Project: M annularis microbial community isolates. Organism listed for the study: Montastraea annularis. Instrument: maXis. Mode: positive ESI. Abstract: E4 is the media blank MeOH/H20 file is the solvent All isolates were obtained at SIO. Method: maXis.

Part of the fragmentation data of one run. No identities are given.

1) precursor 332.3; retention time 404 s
225.1 / 21.2;
240.3 / 19.8;
241.3 / 18.3;
284.4 / 19.8;
291.9 / 19.8;
299.6 / 20.1;
299.9 / 19.1;
312.9 / 26.6;
315.9 / 18.7;
332.3 / 100.0

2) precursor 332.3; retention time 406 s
121.7 / 33.1;
244.1 / 35.1;
273.9 / 36.4;
291.9 / 33.8;
297.6 / 36.4;
298.4 / 41.7;
307.9 / 35.1;
312.9 / 30.5;
329.9 / 41.7;
332.3 / 100.0

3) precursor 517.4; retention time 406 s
269.2 / 21.1;
285.1 / 20.7;
352.4 / 22.4;
367.2 / 19.5;
389.4 / 20.3;
413.5 / 20.3;
459.8 / 19.5;
468.5 / 19.9;
501.2 / 22.4;
517.4 / 100.0

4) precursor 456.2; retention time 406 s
226.4 / 54.2;
294.9 / 48.9;
332.1 / 45.8;
343.1 / 55.3;
350.9 / 46.8;
377.2 / 46.8;
378.1 / 100.0;
378.9 / 58.5;
425.9 / 54.2;
437.9 / 51.1

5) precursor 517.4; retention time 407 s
204.4 / 18.0;
292.9 / 18.0;
294.9 / 21.6;
331.9 / 18.0;
356.8 / 17.1;
432.8 / 17.6;
450.8 / 32.3;
475.8 / 18.0;
515.4 / 19.6;
517.4 / 100.0

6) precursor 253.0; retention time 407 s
198.9 / 44.2;
199.9 / 34.6;
208.9 / 35.6;
216.9 / 44.7;
229.1 / 33.6;
230.9 / 39.4;
231.4 / 35.6;
232.9 / 32.2;
235.0 / 100.0;
253.0 / 54.3

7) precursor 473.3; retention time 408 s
238.9 / 32.4;
304.0 / 38.7;
322.4 / 35.9;
352.9 / 33.8;
371.6 / 34.5;
417.4 / 43.7;
428.2 / 44.4;
434.3 / 35.9;
453.0 / 33.8;
473.3 / 100.0

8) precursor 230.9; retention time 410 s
142.9 / 52.8;
155.9 / 50.0;
182.9 / 100.0;
191.9 / 47.2;
201.0 / 50.9;
201.4 / 45.4;
203.0 / 50.0;
208.4 / 48.1;
209.0 / 48.1;
220.9 / 51.9

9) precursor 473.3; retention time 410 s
133.1 / 28.4;
135.1 / 24.5;
233.7 / 33.8;
297.1 / 24.5;
338.9 / 25.5;
372.1 / 27.0;
398.3 / 26.5;
408.1 / 24.5;
473.3 / 100.0;
473.4 / 31.4

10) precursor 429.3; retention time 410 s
319.9 / 22.4;
328.9 / 17.0;
343.6 / 20.6;
344.3 / 17.3;
392.4 / 17.7;
398.9 / 18.4;
420.5 / 22.7;
426.8 / 20.2;
429.3 / 100.0;
429.5 / 18.4

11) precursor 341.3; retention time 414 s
184.1 / 27.0;
223.1 / 26.0;
237.4 / 27.0;
277.9 / 31.9;
312.9 / 30.8;
315.9 / 29.2;
319.6 / 31.3;
321.6 / 26.0;
332.9 / 25.4;
341.3 / 100.0

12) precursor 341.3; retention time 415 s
191.0 / 21.5;
270.9 / 23.6;
320.9 / 24.9;
321.2 / 34.8;
321.3 / 22.3;
321.4 / 24.5;
322.3 / 24.0;
328.9 / 21.9;
334.1 / 23.6;
341.3 / 100.0

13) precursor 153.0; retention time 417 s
107.5 / 41.5;
110.0 / 28.7;
114.5 / 61.7;
123.0 / 58.5;
128.0 / 43.6;
132.5 / 46.8;
134.9 / 100.0;
141.5 / 39.4;
152.9 / 44.7;
152.9 / 26.6

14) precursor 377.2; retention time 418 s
245.2 / 40.8;
290.9 / 46.1;
316.2 / 35.4;
326.4 / 49.2;
341.3 / 40.0;
351.9 / 33.8;
360.4 / 40.8;
362.2 / 36.9;
368.4 / 47.7;
377.2 / 100.0

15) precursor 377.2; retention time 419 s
191.0 / 42.6;
282.9 / 45.1;
283.8 / 34.4;
295.2 / 34.4;
299.9 / 38.5;
308.9 / 52.4;
338.9 / 39.4;
346.1 / 50.0;
348.2 / 35.3;
377.2 / 100.0

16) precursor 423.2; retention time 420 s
183.1 / 34.4;
265.1 / 37.0;
340.5 / 42.8;
345.9 / 37.0;
354.2 / 36.4;
364.2 / 34.4;
377.2 / 55.2;
377.5 / 35.1;
405.2 / 100.0;
423.2 / 47.4

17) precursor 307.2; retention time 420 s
187.9 / 54.2;
251.9 / 61.5;
252.2 / 50.0;
254.0 / 61.5;
261.9 / 58.3;
263.9 / 56.2;
282.1 / 56.2;
286.1 / 57.3;
294.9 / 52.1;
307.2 / 100.0

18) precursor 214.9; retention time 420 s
111.1 / 46.6;
173.9 / 49.5;
182.0 / 56.3;
191.9 / 63.1;
193.9 / 57.3;
194.1 / 50.5;
194.5 / 58.3;
200.9 / 100.0;
203.0 / 56.3;
214.9 / 58.3

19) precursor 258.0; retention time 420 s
124.0 / 56.4;
158.9 / 100.0;
180.9 / 54.2;
214.5 / 46.8;
216.9 / 88.3;
234.9 / 89.4;
235.9 / 62.7;
237.9 / 56.4;
250.9 / 48.9;
252.6 / 50.0

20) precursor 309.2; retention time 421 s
132.1 / 31.4;
177.1 / 31.4;
194.9 / 31.4;
202.5 / 36.6;
212.4 / 32.7;
233.4 / 31.4;
272.9 / 49.0;
296.4 / 31.4;
306.4 / 38.6;
309.2 / 100.0

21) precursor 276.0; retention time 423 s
167.0 / 32.3;
198.9 / 38.3;
216.9 / 33.6;
217.9 / 32.3;
230.9 / 42.8;
231.9 / 59.4;
235.0 / 100.0;
236.0 / 37.8;
236.9 / 41.0;
253.0 / 31.3

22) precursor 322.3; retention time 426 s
127.8 / 38.2;
206.9 / 44.1;
216.9 / 46.3;
263.9 / 40.4;
283.3 / 40.4;
290.5 / 41.2;
295.2 / 42.7;
296.2 / 48.5;
300.6 / 41.9;
322.3 / 100.0

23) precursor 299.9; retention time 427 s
159.1 / 37.5;
239.2 / 60.4;
251.6 / 38.9;
264.9 / 43.8;
265.9 / 38.9;
271.9 / 37.5;
271.9 / 39.6;
274.9 / 45.1;
300.3 / 36.8;
300.3 / 100.0

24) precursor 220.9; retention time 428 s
135.9 / 31.6;
149.9 / 35.5;
180.9 / 41.5;
181.9 / 36.8;
188.5 / 34.2;
189.1 / 38.2;
196.5 / 32.2;
198.6 / 31.6;
199.0 / 100.0;
209.9 / 33.5

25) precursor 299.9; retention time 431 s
194.9 / 50.9;
229.9 / 48.2;
257.6 / 53.5;
258.9 / 66.7;
261.1 / 52.6;
268.2 / 52.6;
270.7 / 100.0;
276.0 / 53.5;
276.9 / 47.4;
277.9 / 57.9

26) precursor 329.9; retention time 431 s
137.1 / 58.1;
231.9 / 55.2;
236.9 / 64.7;
263.9 / 100.0;
269.9 / 77.1;
272.9 / 70.5;
279.9 / 50.5;
284.9 / 50.5;
299.9 / 68.6;
319.9 / 50.5

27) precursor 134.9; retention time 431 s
134.0 / 65.5;
135.0 / 100.0

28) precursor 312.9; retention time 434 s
111.4 / 59.2;
218.9 / 52.1;
272.9 / 53.1;
289.9 / 57.1;
292.2 / 58.2;
294.9 / 79.6;
299.9 / 65.3;
308.9 / 51.0;
310.4 / 60.2;
312.9 / 100.0

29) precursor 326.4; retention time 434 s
186.2 / 19.8;
218.9 / 20.7;
222.9 / 19.0;
230.5 / 19.0;
247.9 / 22.8;
260.9 / 24.9;
280.9 / 19.0;
291.9 / 21.5;
301.9 / 21.9;
326.4 / 100.0

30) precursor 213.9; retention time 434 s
112.9 / 48.7;
122.9 / 44.2;
134.0 / 100.0;
134.9 / 47.8;
146.9 / 50.4;
175.9 / 62.8;
176.1 / 49.6;
189.0 / 46.0;
196.1 / 46.0;
210.0 / 44.2
